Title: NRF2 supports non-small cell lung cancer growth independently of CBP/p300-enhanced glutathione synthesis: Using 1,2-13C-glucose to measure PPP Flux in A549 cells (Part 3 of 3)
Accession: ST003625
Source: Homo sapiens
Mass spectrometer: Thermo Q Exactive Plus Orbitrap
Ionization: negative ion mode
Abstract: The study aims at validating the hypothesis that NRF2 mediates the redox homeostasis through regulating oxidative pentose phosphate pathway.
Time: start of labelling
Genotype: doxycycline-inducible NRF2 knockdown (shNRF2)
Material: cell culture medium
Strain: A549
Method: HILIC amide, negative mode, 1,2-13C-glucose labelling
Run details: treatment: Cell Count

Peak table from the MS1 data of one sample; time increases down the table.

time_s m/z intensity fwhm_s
259 344.138 1.0e5 1
259 101.980 2.7e5 2
259 320.048 1.3e5 1
259 66.008 7.4e4 12
259 157.970 2.3e5 1
259 148.969 1.5e5 3
259 119.946 1.5e5 3
259 248.847 1.2e5 5
259 112.998 1.0e5 1
260 193.921 1.3e5 2
260 129.975 6.7e5 2
260 130.930 2.0e5 4
260 116.971 1.8e5 5
260 117.000 1.4e5 2
261 147.946 5.5e5 3
261 120.015 4.5e5 3
261 82.002 2.6e5 2
261 165.022 2.3e5 2
261 197.048 1.4e5 4
261 121.013 2.9e5 3
261 181.034 2.3e5 3
261 155.031 2.0e5 3
261 351.112 1.7e5 2
261 129.005 1.2e5 2
261 267.090 9.0e5 3
261 574.993 3.2e5 3
261 283.028 2.7e5 5
261 276.992 2.4e5 2
261 284.990 1.8e5 4
261 95.980 1.5e5 4
261 656.997 2.6e5 2
261 206.004 2.4e5 3
261 307.998 2.4e5 1
261 390.001 2.3e5 2
261 523.001 1.9e5 2
261 130.086 1.3e5 1
261 386.782 1.2e5 2
262 715.039 8.6e5 2
262 619.020 6.5e5 2
262 82.002 3.7e5 2
262 294.982 3.7e5 2
262 61.227 3.4e5 1
262 127.995 2.8e5 3
262 300.010 2.7e5 4
262 701.023 2.6e5 1
262 440.998 2.2e5 2
262 739.000 2.1e5 3
262 142.995 1.7e5 6
262 346.260 1.6e5 4
262 76.256 1.4e5 2
262 95.979 1.4e5 5
262 267.036 1.3e5 3
262 403.000 1.2e5 2
262 463.012 8.6e5 4
262 345.016 4.5e5 3
262 327.057 4.2e5 3
262 492.990 2.8e5 2
262 225.994 2.6e5 2
262 627.018 2.4e5 2
262 288.008 1.9e5 2
262 194.988 1.7e5 2
262 109.985 1.3e5 3
262 365.032 1.3e5 3
262 215.014 8.2e5 4
262 545.015 4.3e5 3
262 427.019 3.8e5 2
262 197.092 3.2e5 3
262 509.022 2.8e5 2
262 422.149 2.6e5 2
262 103.956 1.8e5 2
262 289.049 1.2e5 4
262 139.806 1.1e5 4
262 265.075 1.1e6 3
262 249.025 5.4e5 3
262 154.993 3.9e5 4
262 263.012 3.2e5 5
262 180.037 3.1e5 3
262 137.026 2.9e5 4
262 320.997 1.4e5 5
262 117.055 1.4e5 7
262 410.987 1.3e5 3
262 366.994 1.3e5 4
263 129.975 6.4e5 1
263 149.944 2.9e5 3
263 122.021 2.3e5 5
263 123.055 9.5e4 1
263 100.003 1.1e5 20
263 82.040 1.2e5 2
263 148.969 1.2e5 5
263 83.024 9.4e5 2
263 157.970 2.0e5 1
263 163.051 1.7e5 2
263 171.957 1.2e5 2
263 101.060 1.2e5 27
263 383.881 1.2e5 6
263 311.296 1.1e5 5
263 87.044 8.7e4 7
263 269.212 8.3e4 10
264 167.877 3.2e5 43
264 158.988 1.2e5 1
264 249.100 1.2e5 3
264 147.962 7.9e4 5
264 127.050 6.7e4 7
264 116.933 4.5e5 3
264 101.980 3.2e5 1
264 130.086 1.3e5 2
264 131.034 1.2e5 2
264 183.138 1.1e5 8
264 178.983 9.8e4 2
264 85.003 9.5e4 6
264 370.869 8.0e4 2
264 205.012 1.2e6 2
264 212.979 1.1e6 52
264 96.975 2.8e5 4
264 216.004 2.8e5 1
264 248.986 1.8e5 4
264 110.023 7.6e4 2
264 240.066 6.9e4 4
265 153.007 5.0e5 2
265 117.018 2.3e5 4
265 206.500 2.2e5 3
265 125.898 2.1e5 3
265 156.981 1.1e5 5
265 126.904 9.8e4 5
265 197.060 1.2e5 3
265 378.386 1.2e5 5
265 386.544 1.0e5 7
265 225.186 9.1e4 6
265 285.040 6.5e5 5
265 117.927 6.1e5 2
265 141.071 3.2e5 1
265 140.963 3.1e5 2
265 241.050 2.9e5 5
265 121.024 9.3e4 4
265 129.026 8.0e4 2
265 127.075 6.7e4 2
266 163.519 1.2e5 5
266 421.074 8.2e4 4
266 184.052 7.3e4 3
266 248.986 1.6e5 3
266 123.901 7.8e5 5
266 249.100 1.1e5 5
266 418.077 1.1e5 15
266 372.062 1.0e5 3
266 155.063 7.5e4 6
266 343.069 7.4e4 7
266 98.971 7.0e4 5
266 297.243 6.9e4 7
267 375.553 7.3e5 7
267 116.933 3.9e5 1
267 366.066 1.6e5 2
267 248.963 1.2e5 7
267 164.003 1.2e5 2
267 381.881 1.0e5 5
267 241.181 1.0e5 6
267 137.035 8.2e4 28
267 355.557 1.4e5 8
267 243.040 9.5e4 2
267 88.003 7.9e4 4
267 410.083 2.1e5 18
267 140.985 1.6e5 3
268 417.073 4.1e5 16
268 376.054 3.7e5 6
268 135.970 3.6e5 45
268 363.554 3.0e5 8
268 88.987 2.2e5 21
268 284.056 1.6e5 9
268 730.131 1.1e5 7
268 121.040 1.1e5 22
268 134.864 7.6e4 5
268 246.936 7.4e4 15
268 143.034 6.9e4 6
268 141.011 1.6e5 2
268 364.070 1.6e5 5
268 342.567 1.5e5 7
268 424.081 1.4e5 4
268 238.870 9.3e4 5
268 169.877 2.8e5 57
268 371.393 2.1e5 11
268 240.870 1.0e5 13
268 97.039 9.7e4 10
268 169.086 8.2e4 7
268 330.051 8.4e4 7
268 409.075 8.4e4 2
268 387.046 7.8e4 6
268 122.023 7.3e4 5
268 112.014 7.1e4 7
268 213.982 7.0e4 18
269 125.899 2.8e5 6
269 248.960 1.5e5 22
269 171.873 1.2e5 14
269 419.089 1.9e5 16
269 242.705 1.9e5 6
269 140.961 1.8e5 5
269 60.001 1.6e5 5
269 234.872 6.9e4 14
269 202.987 3.7e5 70
269 61.019 2.0e5 3
269 146.907 1.7e5 5
269 416.747 1.3e5 1
269 178.842 7.3e4 1
269 281.983 6.8e4 8
270 248.846 1.2e5 12
270 132.922 3.2e5 59
270 76.969 1.1e5 15
270 91.029 4.7e5 74
270 364.046 3.9e5 7
270 337.906 3.6e5 89
270 416.413 1.4e5 5
270 260.976 9.5e4 5
270 116.971 8.5e4 4
270 125.899 2.9e5 3
270 143.107 1.9e5 74
270 180.006 1.4e5 2
270 237.871 7.1e4 7
271 311.020 3.6e5 28
271 356.049 3.4e5 23
271 361.020 1.7e5 4
271 376.406 1.6e5 6
271 115.919 1.3e5 8
271 227.165 1.1e5 5
271 364.056 1.1e5 3
271 282.958 8.9e4 9
271 123.901 7.7e5 4
271 118.926 2.8e5 10
271 310.036 2.5e5 19
271 371.058 2.5e5 14
271 248.986 1.6e5 4
271 343.046 1.2e5 10
271 573.105 1.1e5 8
271 130.930 9.3e4 3
271 298.060 7.7e4 30
271 185.081 7.0e4 8
271 143.020 2.0e5 2
271 269.249 1.3e5 28
271 370.731 8.8e4 9
272 127.000 6.7e5 9
272 217.011 1.5e5 7
272 248.986 1.5e5 3
272 376.740 1.0e5 5
272 122.032 7.1e4 12
272 60.031 1.6e5 3
272 141.071 1.6e5 4
272 407.416 1.1e5 4
272 155.064 7.0e4 5
272 178.972 2.7e5 24
272 372.068 1.9e5 6
272 95.980 8.5e4 1
272 197.118 7.0e4 2
273 125.899 2.8e5 2
273 362.399 2.0e5 6
273 381.734 1.1e5 7
273 414.409 8.5e4 5
273 312.023 8.2e4 14
273 60.019 2.3e5 2
273 60.001 1.6e5 2
273 140.962 1.4e5 2
273 125.042 6.5e5 18
274 130.991 1.6e5 18
275 141.011 1.3e5 7
275 184.009 9.8e4 13
275 573.607 9.4e4 5
275 217.106 6.9e4 12
275 125.899 2.9e5 4
275 141.070 1.2e5 5
275 148.906 8.6e4 16
275 155.007 7.9e4 11
275 124.041 7.0e4 7
275 249.100 1.2e5 12
275 61.032 6.8e4 5
275 114.018 9.8e4 11
275 269.212 6.9e4 13
276 78.958 5.8e5 52
276 387.036 9.5e4 5
276 557.092 6.9e4 4
276 66.008 6.8e4 26
276 71.013 1.5e5 18
276 237.030 4.1e5 8
277 154.946 7.3e5 14
277 243.702 2.7e5 5
277 143.915 9.6e4 19
277 376.045 8.1e5 8
277 250.361 5.3e5 8
277 129.055 3.9e5 66
277 143.020 1.3e5 10
277 176.842 8.1e4 15
277 116.971 8.5e4 6
277 169.874 8.1e4 25
277 321.064 1.8e5 6
277 343.561 1.3e5 2
277 295.018 1.2e5 4
278 251.030 1.1e5 4
278 368.058 7.3e4 3
278 116.933 4.3e5 16
278 228.370 2.8e5 7
278 248.846 1.1e5 8
278 358.944 8.0e4 6
278 253.217 7.4e4 11
278 121.028 5.8e5 15
278 376.547 3.8e5 8
278 244.357 2.0e5 4
278 343.059 1.9e5 7
278 277.074 1.5e5 4
278 577.097 8.8e4 3
278 94.029 7.5e4 20
278 130.930 6.8e4 6
278 243.368 1.0e6 7
278 269.026 1.1e5 3
278 277.576 9.0e4 2
278 282.299 9.0e4 4
278 392.908 8.8e4 32
278 505.423 8.5e4 3
278 238.870 7.2e4 20
278 307.957 7.0e4 2
278 362.071 6.8e4 4
278 187.133 6.7e4 2
279 376.734 7.4e5 9
279 565.605 3.6e5 8
279 125.899 2.9e5 2
279 273.883 2.8e5 53
279 384.061 2.2e5 4
279 141.010 1.1e5 16
279 407.082 1.1e5 15
279 155.063 7.6e4 9
279 216.928 7.5e4 10
279 250.695 2.9e5 5
279 213.707 1.4e5 3
279 60.014 1.1e5 3
279 370.730 8.0e4 5
279 347.044 7.1e4 5
279 116.923 7.1e4 9
279 184.380 1.4e5 6
279 203.022 1.5e5 27
279 284.268 1.2e5 10
279 377.737 7.9e4 3
279 137.985 7.6e4 43
279 237.958 7.3e4 3
279 102.018 6.9e4 6
280 127.000 4.7e5 26
280 255.079 7.0e4 6
280 82.040 6.8e4 5
280 276.941 1.1e5 12
280 254.959 2.2e5 46
281 356.551 1.5e5 17
281 209.040 8.5e4 8
281 365.063 3.3e5 5
281 125.899 2.8e5 1
281 376.390 1.1e5 10
281 189.040 1.0e5 27
281 576.596 9.7e4 7
281 270.889 8.1e4 19
281 372.559 2.1e5 6
281 199.043 1.1e5 6
281 61.001 7.1e4 5
281 364.070 6.7e4 4
281 141.011 7.9e4 9
281 99.019 7.7e4 13
282 248.986 1.4e5 5
282 378.814 1.1e5 7
282 141.022 1.0e5 4
282 210.900 7.7e4 55
282 269.361 7.6e4 4
282 125.899 3.1e5 1
282 133.013 2.3e5 56
282 279.997 8.2e4 19
282 244.036 7.7e4 5
282 103.002 1.7e5 35
282 373.061 1.4e5 5
282 117.927 1.1e6 20
282 378.564 8.6e4 11
282 217.106 7.3e4 8
283 125.899 2.5e5 3
283 116.969 8.5e4 10
283 61.032 6.8e4 9
283 99.924 1.4e5 31
283 136.891 7.6e4 14
283 165.021 7.2e4 5
284 174.946 4.5e5 72
284 137.026 7.5e4 7
284 239.201 7.4e4 15
284 144.066 6.9e4 8
284 339.904 1.8e5 84
284 146.965 8.1e5 20
284 424.583 1.0e5 2
285 195.905 1.0e6 65
285 123.901 7.8e5 4
285 169.123 9.4e4 29
285 115.039 5.7e5 24
285 355.557 8.1e4 15
285 125.899 3.0e5 2
285 130.930 7.7e4 11
285 116.923 7.7e4 3
285 85.003 6.6e4 9
285 143.020 1.2e5 5
286 116.933 4.8e5 5
286 155.004 1.9e5 2
286 199.097 7.1e4 31
286 155.107 6.8e4 37
286 378.386 6.7e4 2
286 141.070 1.0e5 7
